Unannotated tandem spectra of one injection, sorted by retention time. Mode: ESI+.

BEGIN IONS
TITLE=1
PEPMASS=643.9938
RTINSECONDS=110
149.060 999
150.063 326
161.060 326
164.111 293
253.017 282
324.088 261
331.119 250
335.925 326
338.857 282
366.440 271
368.121 282
393.974 282
414.003 337
441.005 271
444.140 391
447.034 250
469.001 293
484.136 250
501.948 250
509.993 250
511.985 271
575.182 282
575.870 271
576.937 261
581.238 304
603.015 261
605.080 261
640.977 293
END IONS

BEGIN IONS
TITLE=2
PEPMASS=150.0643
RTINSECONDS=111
97.994 126
104.863 121
105.033 999
106.030 264
127.013 161
131.974 92
132.003 207
132.072 126
150.064 931
END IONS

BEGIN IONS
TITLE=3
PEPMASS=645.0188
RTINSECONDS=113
149.057 999
158.113 510
173.012 361
225.082 574
235.056 361
269.045 744
282.080 638
299.238 553
300.006 638
315.120 532
329.351 489
334.103 638
337.010 425
337.112 361
337.153 532
365.134 361
372.064 361
384.029 829
459.995 361
518.030 383
522.148 404
523.047 553
529.032 787
583.035 447
610.886 468
631.035 638
643.489 361
645.010 659
END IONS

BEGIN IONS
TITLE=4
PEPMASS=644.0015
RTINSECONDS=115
149.060 95
183.115 85
245.933 82
318.714 89
365.724 85
373.060 65
388.936 75
399.470 102
410.995 75
446.864 82
455.864 89
472.986 68
473.065 75
480.236 153
493.223 78
498.991 119
499.435 92
502.013 92
505.885 75
519.366 68
528.919 65
532.871 85
547.050 72
553.971 68
562.018 99
592.106 75
622.477 78
644.010 999
END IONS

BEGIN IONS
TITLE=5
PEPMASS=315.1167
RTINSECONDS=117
105.034 102
149.059 999
150.062 103
END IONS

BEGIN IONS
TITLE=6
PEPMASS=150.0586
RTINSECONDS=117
95.051 79
105.033 999
106.035 79
110.009 119
122.019 68
131.027 141
132.001 79
END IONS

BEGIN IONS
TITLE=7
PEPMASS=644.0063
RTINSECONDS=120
120.087 59
149.056 181
198.990 79
233.984 82
239.093 76
247.984 68
292.247 76
302.091 57
366.446 113
373.026 79
390.083 57
391.173 74
404.837 82
409.983 68
411.807 68
422.504 175
424.070 99
429.041 59
437.946 91
453.487 76
514.308 71
540.181 74
543.424 62
566.153 68
587.573 105
640.954 105
641.935 99
644.013 999
END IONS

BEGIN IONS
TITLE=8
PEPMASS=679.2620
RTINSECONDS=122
196.938 53
248.005 51
332.211 39
337.056 77
337.103 635
337.787 59
338.107 193
341.971 45
345.026 51
348.962 39
365.102 102
365.140 999
366.144 336
367.140 71
368.129 55
392.989 41
400.029 45
420.395 47
434.021 45
464.030 61
475.879 57
508.521 53
511.936 55
527.933 51
546.594 41
565.053 59
580.885 43
617.938 61
END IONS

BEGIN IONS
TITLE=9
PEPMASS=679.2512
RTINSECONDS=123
179.004 53
208.068 33
215.141 39
337.065 73
337.104 372
338.041 54
338.098 97
339.105 73
344.880 33
365.092 60
365.136 999
365.953 33
366.080 35
366.138 162
367.114 35
372.087 41
378.100 47
398.930 33
420.974 36
425.087 35
440.954 44
485.023 35
487.065 44
495.141 38
508.787 42
601.077 41
606.836 36
676.208 38
END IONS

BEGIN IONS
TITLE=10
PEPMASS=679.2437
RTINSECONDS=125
149.047 42
201.040 60
232.142 52
262.995 42
263.970 64
271.030 42
275.003 42
286.958 40
337.107 541
338.107 60
365.135 999
366.141 320
367.138 75
396.975 58
399.895 42
409.199 42
431.992 56
440.017 65
445.239 44
457.003 69
468.954 48
479.085 42
483.014 44
487.051 56
503.029 50
575.517 56
622.020 79
625.953 46
END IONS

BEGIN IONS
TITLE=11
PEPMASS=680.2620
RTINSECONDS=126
248.011 41
251.091 46
267.098 44
281.141 38
282.081 56
289.998 38
316.213 34
332.768 39
336.076 39
337.104 512
338.104 48
365.021 59
365.137 999
365.826 38
366.139 369
366.436 36
367.146 66
379.017 36
390.161 43
406.132 52
430.911 57
472.954 36
558.293 38
591.157 44
617.104 41
622.013 36
642.044 38
648.297 43
END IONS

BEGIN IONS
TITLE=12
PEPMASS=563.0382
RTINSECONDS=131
123.053 56
151.037 56
189.016 60
215.019 58
250.003 72
253.009 74
272.035 60
274.029 56
291.166 60
292.920 58
293.014 999
294.018 188
294.178 76
295.016 123
304.132 87
311.025 94
338.095 60
339.096 76
363.009 72
407.860 56
418.029 60
418.096 60
429.105 65
437.979 54
465.012 58
468.938 60
516.785 74
530.190 67
END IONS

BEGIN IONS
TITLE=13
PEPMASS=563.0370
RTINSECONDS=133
126.098 134
151.828 59
156.009 180
197.017 78
214.974 81
253.985 62
271.037 175
291.158 83
293.013 999
295.004 67
296.023 78
304.047 67
317.975 70
326.993 70
337.099 99
337.931 86
344.992 124
346.001 70
363.117 86
378.923 78
408.266 78
420.928 64
449.386 64
460.994 62
482.166 78
511.144 64
525.159 91
560.291 70
END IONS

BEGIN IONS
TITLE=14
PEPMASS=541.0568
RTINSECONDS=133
105.032 41
128.069 49
140.997 60
156.011 329
234.146 49
237.107 46
269.094 41
270.998 57
271.033 999
271.081 49
271.107 43
272.033 62
272.990 48
273.027 103
284.123 48
357.239 51
383.093 41
396.146 38
399.081 43
410.999 54
431.999 86
435.904 44
456.117 44
465.021 43
471.529 59
483.140 43
524.115 41
538.178 54
END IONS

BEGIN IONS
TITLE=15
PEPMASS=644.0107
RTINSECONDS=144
199.092 81
202.034 72
255.102 78
270.083 72
282.099 75
334.097 87
337.112 87
339.077 93
407.048 81
414.965 67
437.271 84
463.180 75
470.926 122
482.188 67
483.909 70
484.029 93
493.000 70
495.995 113
511.070 67
528.926 67
538.996 107
539.955 67
551.264 104
571.838 84
573.108 81
612.543 84
641.267 81
644.009 999
END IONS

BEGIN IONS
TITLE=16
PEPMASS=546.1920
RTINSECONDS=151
126.091 210
170.879 60
201.126 54
229.158 56
231.160 56
232.122 54
268.938 54
278.953 58
290.965 49
337.095 183
339.981 47
340.223 54
340.301 47
341.717 67
342.065 56
351.003 54
357.091 65
359.052 47
371.075 60
385.088 284
386.084 58
403.100 999
404.100 277
406.415 49
470.064 56
501.562 47
530.429 49
546.190 690
END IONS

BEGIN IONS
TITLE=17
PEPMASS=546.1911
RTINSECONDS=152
126.091 102
136.071 34
138.065 37
145.095 37
163.089 51
195.010 51
196.916 33
215.150 37
337.103 146
338.102 40
340.981 37
341.066 53
344.091 38
345.007 37
347.076 33
383.020 40
385.083 150
386.096 37
400.468 37
402.176 58
403.097 999
404.090 165
405.105 54
407.077 46
465.555 43
509.107 45
529.175 50
546.192 776
END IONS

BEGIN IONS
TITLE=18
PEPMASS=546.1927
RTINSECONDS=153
121.071 42
126.092 136
172.953 61
211.134 73
214.129 56
294.032 53
309.164 44
321.087 87
337.106 256
338.099 47
343.071 64
343.231 44
359.066 46
385.089 215
386.081 83
388.129 61
392.068 49
403.096 999
404.063 54
404.098 159
405.098 92
414.246 54
435.115 64
439.916 59
543.362 59
543.783 51
544.344 63
546.189 670
END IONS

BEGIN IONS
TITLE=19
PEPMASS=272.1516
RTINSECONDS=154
99.081 489
110.037 425
116.996 425
138.057 468
142.999 553
152.073 680
152.151 446
156.014 510
162.057 425
163.006 723
170.015 510
174.893 510
175.110 786
180.069 999
181.072 489
182.998 425
195.100 468
196.953 616
214.040 595
217.126 553
219.016 553
226.107 510
241.076 532
251.010 532
253.092 425
254.231 957
260.037 532
262.038 468
END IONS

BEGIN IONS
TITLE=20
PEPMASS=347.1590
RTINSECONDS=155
105.034 60
114.055 52
144.102 49
159.008 103
169.092 68
187.030 63
190.963 52
192.909 71
201.257 54
204.067 242
206.997 63
215.143 95
222.065 49
223.134 60
225.111 54
233.155 65
247.000 49
253.148 60
255.135 49
256.012 54
267.074 54
287.182 95
297.149 49
310.214 65
311.218 76
321.095 73
345.154 63
347.161 999
END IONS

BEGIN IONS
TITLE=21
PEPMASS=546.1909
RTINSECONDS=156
122.066 31
147.057 33
163.086 50
209.157 30
248.116 35
265.026 33
337.107 182
338.115 65
351.132 31
361.363 36
365.135 37
375.025 34
381.087 39
385.086 129
386.093 38
390.071 36
403.096 999
404.091 132
405.102 75
440.660 37
453.118 30
485.215 31
491.067 34
497.494 36
536.282 30
546.191 458
END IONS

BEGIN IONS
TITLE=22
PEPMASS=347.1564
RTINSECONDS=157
100.025 108
126.092 91
137.057 91
139.073 84
141.067 105
149.055 67
152.009 98
157.079 71
169.133 91
178.999 64
197.056 108
204.064 101
206.973 78
216.102 67
222.045 71
242.006 78
267.153 135
270.169 91
286.149 67
291.110 101
299.141 67
299.963 118
301.369 71
315.056 115
315.091 95
317.049 81
337.168 67
347.158 999
END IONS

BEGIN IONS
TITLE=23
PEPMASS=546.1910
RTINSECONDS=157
126.090 307
163.087 156
193.070 71
241.068 51
279.139 69
286.073 65
297.128 48
337.107 254
338.107 61
343.150 50
346.051 51
347.984 57
383.925 55
385.082 114
387.084 57
403.096 999
403.143 61
404.098 179
414.130 55
417.151 50
463.500 55
476.480 53
478.535 61
486.031 50
493.139 61
530.010 50
544.213 51
546.186 461
END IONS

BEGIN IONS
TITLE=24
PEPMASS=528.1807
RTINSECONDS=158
151.082 22
161.039 22
182.074 22
199.090 23
201.133 28
244.150 22
295.940 23
302.988 28
321.959 25
326.048 51
337.108 46
343.101 29
350.045 30
362.051 26
365.147 24
374.960 23
389.079 71
391.091 35
403.100 78
425.162 26
471.753 24
487.745 24
493.155 24
511.151 65
525.290 130
526.171 32
526.278 50
528.179 999
END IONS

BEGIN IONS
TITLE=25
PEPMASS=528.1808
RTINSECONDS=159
138.092 67
140.069 38
196.081 39
231.123 39
233.977 50
246.146 47
279.039 34
327.051 37
327.093 49
328.077 38
331.075 76
333.031 37
337.978 56
338.115 53
381.087 56
381.141 37
386.091 41
389.082 62
390.090 67
393.104 38
403.066 47
403.095 65
413.449 36
418.099 46
427.259 34
511.151 53
525.287 157
528.180 999
END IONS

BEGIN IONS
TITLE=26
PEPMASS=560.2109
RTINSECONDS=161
83.086 72
126.089 64
144.038 64
147.056 64
163.084 41
238.015 38
242.972 43
256.092 43
257.129 40
263.110 43
298.846 37
323.076 38
337.105 67
342.067 52
368.405 46
379.032 58
385.085 253
386.092 75
387.081 49
402.980 72
403.043 60
403.097 999
404.048 40
404.094 251
490.770 38
521.215 44
545.238 61
560.208 550
END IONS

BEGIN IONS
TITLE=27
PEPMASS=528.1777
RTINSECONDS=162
138.093 35
167.076 28
195.009 24
203.015 34
217.111 31
230.965 31
238.019 32
303.103 32
315.078 27
315.112 26
329.059 61
337.103 28
389.074 89
390.086 67
391.100 49
399.039 25
403.113 51
404.096 27
416.457 25
420.120 28
447.132 25
449.119 25
481.147 39
483.138 51
508.262 27
511.141 34
525.210 52
528.178 999
END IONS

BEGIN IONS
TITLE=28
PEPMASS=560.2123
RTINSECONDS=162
83.085 38
163.106 40
215.213 44
247.094 54
254.184 57
276.118 40
300.031 44
327.082 51
357.100 57
365.135 51
383.843 40
385.035 49
385.084 113
386.077 70
403.100 999
404.099 237
410.053 56
432.091 43
442.334 56
449.121 41
451.462 56
512.622 51
521.457 40
522.160 40
543.031 51
547.329 70
557.288 49
560.205 376
END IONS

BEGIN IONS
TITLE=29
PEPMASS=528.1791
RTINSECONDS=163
209.070 28
212.109 35
216.096 38
217.115 39
228.036 31
235.899 30
244.135 40
265.106 28
326.046 28
329.062 53
331.076 59
337.100 81
389.074 109
390.083 57
391.087 41
403.100 50
409.130 31
423.093 39
448.121 34
460.528 29
467.085 38
468.181 29
483.142 48
484.162 46
498.105 29
511.147 79
525.289 37
528.177 999
END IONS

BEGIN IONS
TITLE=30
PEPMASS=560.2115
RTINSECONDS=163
126.091 45
162.082 56
163.087 134
181.098 61
196.017 41
238.999 56
259.067 58
318.077 45
369.150 41
371.067 41
377.225 51
385.083 277
387.094 46
399.473 45
403.095 999
403.178 41
404.055 88
404.100 308
405.096 159
407.085 43
422.857 75
436.897 46
469.157 46
486.226 50
488.131 50
557.105 56
557.177 46
560.206 416
END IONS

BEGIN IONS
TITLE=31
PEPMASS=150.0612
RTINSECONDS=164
78.043 170
105.035 999
121.065 132
134.062 186
150.063 403
END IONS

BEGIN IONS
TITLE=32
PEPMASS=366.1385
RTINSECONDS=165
130.057 122
143.114 127
149.058 122
152.048 109
162.053 118
162.090 100
167.122 131
169.054 122
171.147 113
181.102 100
181.160 100
182.081 118
187.110 127
195.109 109
207.098 166
221.129 196
222.135 100
223.097 118
235.105 140
262.992 122
285.146 100
289.101 109
303.176 122
321.079 140
334.104 109
349.054 100
364.218 415
366.139 999
END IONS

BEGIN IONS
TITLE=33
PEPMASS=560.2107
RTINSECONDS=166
112.046 41
126.086 55
193.132 40
205.973 49
225.101 46
230.069 37
233.110 41
235.110 54
236.122 39
262.112 36
325.076 37
335.133 36
382.158 40
385.086 219
402.027 42
402.098 50
403.098 999
404.015 51
404.101 185
405.096 152
406.108 36
418.126 42
418.954 42
459.041 45
463.944 37
497.413 59
542.233 50
560.207 612
END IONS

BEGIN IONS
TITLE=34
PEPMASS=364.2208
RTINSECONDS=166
84.081 139
99.078 200
108.076 172
125.026 128
146.972 105
153.046 105
156.076 128
165.039 161
166.102 205
167.090 105
168.099 194
178.081 150
186.125 122
211.131 144
233.124 166
239.133 305
240.168 166
242.936 150
253.096 128
265.016 105
270.120 111
302.059 139
306.119 161
321.174 111
324.818 117
329.993 128
350.981 139
364.222 999
END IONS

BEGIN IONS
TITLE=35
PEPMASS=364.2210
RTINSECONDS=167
86.096 460
108.081 539
147.045 519
150.055 739
166.123 719
168.097 420
213.129 440
215.035 460
215.096 440
220.080 480
226.951 460
230.059 999
235.066 480
239.125 480
241.057 739
263.099 579
278.125 559
283.101 539
286.118 640
296.204 460
308.136 599
316.970 559
319.146 599
321.134 539
335.089 519
335.115 640
336.198 579
347.181 539
END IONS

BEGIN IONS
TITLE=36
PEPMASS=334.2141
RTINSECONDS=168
105.033 96
136.078 34
149.059 999
149.113 36
150.035 34
150.063 250
168.106 92
180.107 32
191.125 43
192.033 39
209.130 36
213.047 50
246.980 31
249.097 34
297.111 37
302.172 33
332.057 33
334.214 175
END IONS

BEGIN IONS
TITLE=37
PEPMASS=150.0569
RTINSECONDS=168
95.048 106
98.974 179
105.033 999
106.035 128
115.030 128
128.033 145
133.003 100
136.107 128
146.039 223
END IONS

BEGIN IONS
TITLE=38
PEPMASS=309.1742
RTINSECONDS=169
125.080 97
126.071 133
126.092 916
138.092 166
151.040 90
152.071 146
153.077 80
153.129 127
166.081 150
178.120 90
182.082 153
187.095 77
189.116 107
192.079 103
199.145 87
204.888 77
204.961 77
211.974 107
239.981 87
247.082 117
257.098 100
275.044 77
281.063 97
291.171 999
292.177 146
295.209 100
307.162 110
309.178 496
END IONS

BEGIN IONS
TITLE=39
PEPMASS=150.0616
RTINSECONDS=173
77.038 79
87.067 92
93.043 62
98.987 69
104.005 85
105.035 999
109.063 108
132.006 118
146.028 66
150.062 508
END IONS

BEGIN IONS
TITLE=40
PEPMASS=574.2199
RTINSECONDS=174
238.011 34
261.106 38
315.136 42
337.101 76
373.149 31
379.071 41
385.081 148
386.092 52
403.049 38
403.098 999
404.101 317
405.106 75
528.172 40
574.218 110
END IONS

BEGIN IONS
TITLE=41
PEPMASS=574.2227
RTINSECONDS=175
98.093 51
109.067 58
120.085 46
244.110 47
250.020 51
326.141 62
331.048 58
337.105 123
368.113 102
381.128 60
385.057 102
385.089 278
403.096 999
404.107 125
405.089 72
405.112 95
417.154 58
434.746 47
434.964 47
436.107 49
471.081 47
498.158 56
518.703 49
531.209 56
556.350 63
560.062 55
572.205 58
574.226 378
END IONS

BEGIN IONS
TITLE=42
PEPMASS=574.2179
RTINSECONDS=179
83.081 95
98.102 95
159.074 113
261.104 98
262.109 92
290.936 98
318.152 98
337.112 214
355.091 89
357.095 134
365.130 250
366.061 89
385.084 205
387.093 86
387.813 101
387.983 86
403.096 999
404.100 464
405.099 259
457.457 98
472.999 92
481.116 86
491.107 122
494.654 101
541.196 98
559.322 95
572.034 125
574.219 544
END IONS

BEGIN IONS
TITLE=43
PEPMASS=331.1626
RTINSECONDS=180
106.031 49
130.074 31
149.059 999
150.064 138
151.102 37
206.081 99
281.078 30
331.163 701
END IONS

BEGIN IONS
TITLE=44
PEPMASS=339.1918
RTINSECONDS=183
164.071 60
182.081 108
337.105 999
END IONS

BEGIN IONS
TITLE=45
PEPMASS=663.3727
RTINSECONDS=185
121.066 91
142.112 85
206.118 650
207.122 108
246.916 82
277.190 167
302.083 85
332.959 97
337.102 94
347.130 94
349.176 82
352.219 94
359.180 91
381.088 91
438.687 114
497.009 85
503.140 105
513.941 105
515.349 100
517.079 94
543.079 88
573.104 88
575.513 97
594.307 88
622.033 237
649.966 85
661.179 91
663.378 999
END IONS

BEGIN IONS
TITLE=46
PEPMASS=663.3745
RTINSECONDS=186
116.071 41
149.059 48
163.042 37
206.114 260
207.125 101
277.146 89
277.190 65
278.194 36
297.164 41
303.063 34
335.090 46
335.156 45
337.109 58
345.110 49
365.982 45
393.969 49
445.927 52
462.942 34
500.806 61
518.261 42
582.923 38
592.574 37
599.674 46
621.916 50
622.030 133
659.807 37
660.395 45
663.378 999
END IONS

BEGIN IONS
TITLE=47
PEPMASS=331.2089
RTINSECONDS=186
105.033 64
123.043 61
149.060 999
150.068 34
165.056 30
206.121 61
207.129 31
209.075 36
224.019 38
280.133 38
295.095 66
310.226 32
313.105 55
329.190 67
331.209 408
END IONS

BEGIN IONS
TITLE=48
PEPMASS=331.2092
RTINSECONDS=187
105.033 109
149.060 999
150.064 39
225.073 31
295.095 44
315.104 39
329.196 65
331.209 417
END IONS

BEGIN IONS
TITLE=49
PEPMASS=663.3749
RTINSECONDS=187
136.990 49
149.061 60
175.980 55
180.036 51
193.076 51
206.055 62
206.119 376
207.120 53
208.961 46
223.074 47
229.046 47
235.125 53
237.123 56
249.124 44
277.193 86
295.082 46
322.924 58
333.953 60
337.106 107
372.971 44
373.017 51
458.267 44
492.707 56
497.431 51
580.421 53
622.029 102
648.352 51
663.375 999
END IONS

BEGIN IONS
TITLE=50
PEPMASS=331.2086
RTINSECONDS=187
105.036 40
123.042 42
149.059 999
150.062 97
206.128 34
250.175 31
295.096 42
329.194 99
331.209 879
END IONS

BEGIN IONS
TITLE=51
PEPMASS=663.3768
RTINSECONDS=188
126.095 108
137.065 82
159.010 67
183.093 90
184.094 90
206.119 623
211.129 67
224.015 70
228.022 93
237.154 73
271.020 70
277.197 73
357.207 87
359.139 87
392.657 79
400.090 90
433.036 79
438.036 70
460.155 90
495.093 70
509.611 76
509.743 79
514.189 73
556.204 102
576.947 82
610.073 93
622.026 230
663.375 999
END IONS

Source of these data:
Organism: Homo sapiens
MS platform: impact
This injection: method: C18 reverse phase, ESI positive, Maxis Impact HD; extract: ethanol-water (9:1); material: feces; clinical group: healthy; time: day 12
Study: Malawi Legume Study
